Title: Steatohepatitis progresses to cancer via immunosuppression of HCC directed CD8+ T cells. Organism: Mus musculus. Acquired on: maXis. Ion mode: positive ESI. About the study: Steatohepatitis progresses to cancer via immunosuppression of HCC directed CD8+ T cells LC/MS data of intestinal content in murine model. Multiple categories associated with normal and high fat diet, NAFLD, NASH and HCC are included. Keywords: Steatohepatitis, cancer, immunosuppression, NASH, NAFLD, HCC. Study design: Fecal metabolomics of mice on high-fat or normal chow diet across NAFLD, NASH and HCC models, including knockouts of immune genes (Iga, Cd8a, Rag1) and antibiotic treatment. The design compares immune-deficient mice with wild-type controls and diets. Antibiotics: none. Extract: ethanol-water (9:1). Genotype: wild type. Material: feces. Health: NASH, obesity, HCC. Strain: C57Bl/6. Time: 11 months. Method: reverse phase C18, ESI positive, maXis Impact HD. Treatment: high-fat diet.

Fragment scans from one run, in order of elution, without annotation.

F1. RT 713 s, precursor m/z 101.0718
89.0011 Th / 0.16
97.0092 Th / 0.04
98.0063 Th / 0.03
101.0712 Th / 1.00

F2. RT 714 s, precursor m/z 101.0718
79.9977 Th / 0.06
88.0040 Th / 0.04
98.0100 Th / 0.11
99.0081 Th / 0.04
101.0724 Th / 1.00

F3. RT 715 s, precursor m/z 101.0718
93.0054 Th / 0.06
98.0099 Th / 0.17
101.0721 Th / 1.00

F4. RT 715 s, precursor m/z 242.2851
102.0925 Th / 0.14
115.9435 Th / 0.14
115.9611 Th / 0.09
133.0651 Th / 0.17
162.9019 Th / 0.13
173.1004 Th / 0.12
181.1232 Th / 0.09
192.8550 Th / 0.15
192.8748 Th / 0.09
210.8772 Th / 0.16
234.1875 Th / 0.14
238.8832 Th / 0.24
242.2876 Th / 1.00

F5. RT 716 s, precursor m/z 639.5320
82.9459 Th / 0.10
141.1255 Th / 0.09
184.8888 Th / 0.09
249.1127 Th / 0.09
311.2790 Th / 0.08
332.2758 Th / 0.15
476.3439 Th / 0.09
495.4391 Th / 0.09
496.4383 Th / 0.12
538.5164 Th / 0.09
602.4426 Th / 0.12
626.4774 Th / 0.11
636.4495 Th / 0.09
639.5311 Th / 1.00

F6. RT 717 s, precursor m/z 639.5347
173.1327 Th / 0.06
215.0406 Th / 0.06
229.2043 Th / 0.07
274.7110 Th / 0.07
322.9536 Th / 0.05
367.2043 Th / 0.08
495.4420 Th / 0.11
552.4739 Th / 0.06
601.4229 Th / 0.09
602.9906 Th / 0.05
617.9023 Th / 0.05
636.4423 Th / 0.05
637.4255 Th / 0.09
639.5311 Th / 1.00

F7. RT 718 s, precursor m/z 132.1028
79.0023 Th / 0.13
86.0731 Th / 0.06
86.0976 Th / 1.00
87.0943 Th / 0.10
97.0109 Th / 0.11
106.0192 Th / 0.13
107.0123 Th / 0.16
109.0188 Th / 0.15
112.0159 Th / 0.21
115.9649 Th / 0.10
121.9701 Th / 0.09
132.0998 Th / 0.24

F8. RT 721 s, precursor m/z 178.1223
91.0562 Th / 0.08
94.9011 Th / 0.06
119.0499 Th / 0.21
122.9039 Th / 0.06
135.9272 Th / 0.15
137.1026 Th / 0.07
137.9683 Th / 0.11
149.1038 Th / 0.10
153.9387 Th / 0.15
178.1215 Th / 1.00

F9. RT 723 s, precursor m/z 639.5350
117.0901 Th / 0.07
123.1126 Th / 0.07
135.0032 Th / 0.08
235.1298 Th / 0.07
309.2730 Th / 0.07
422.8953 Th / 0.07
573.5449 Th / 0.08
581.3848 Th / 0.09
630.7878 Th / 0.10
636.4601 Th / 0.07
637.1392 Th / 0.09
637.3553 Th / 0.09
637.4305 Th / 0.12
639.5336 Th / 1.00

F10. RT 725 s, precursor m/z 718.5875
184.0739 Th / 0.22
252.2693 Th / 0.03
256.2632 Th / 0.06
264.2674 Th / 0.13
265.2559 Th / 0.06
282.2812 Th / 0.10
300.2880 Th / 0.12
318.3064 Th / 0.08
520.5139 Th / 0.04
538.5177 Th / 0.36
539.5236 Th / 0.12
556.5302 Th / 1.00
557.5338 Th / 0.37
558.5311 Th / 0.09

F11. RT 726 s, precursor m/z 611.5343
115.0865 Th / 0.21
135.1163 Th / 0.06
165.1616 Th / 0.05
238.2206 Th / 0.07
263.2052 Th / 0.06
333.2928 Th / 0.07
335.1618 Th / 0.07
351.3180 Th / 0.06
352.2888 Th / 0.15
357.3041 Th / 0.07
369.3091 Th / 0.08
400.2607 Th / 0.07
609.3444 Th / 0.43
611.5333 Th / 1.00

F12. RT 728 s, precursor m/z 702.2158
223.0636 Th / 0.56
225.0443 Th / 0.35
281.0522 Th / 0.35
285.0088 Th / 0.48
297.0800 Th / 0.22
299.0615 Th / 0.64
300.0660 Th / 0.21
355.0710 Th / 0.95
356.0723 Th / 0.26
359.0332 Th / 0.35
360.0216 Th / 0.19
371.1012 Th / 1.00
372.1032 Th / 0.19
445.1212 Th / 0.48
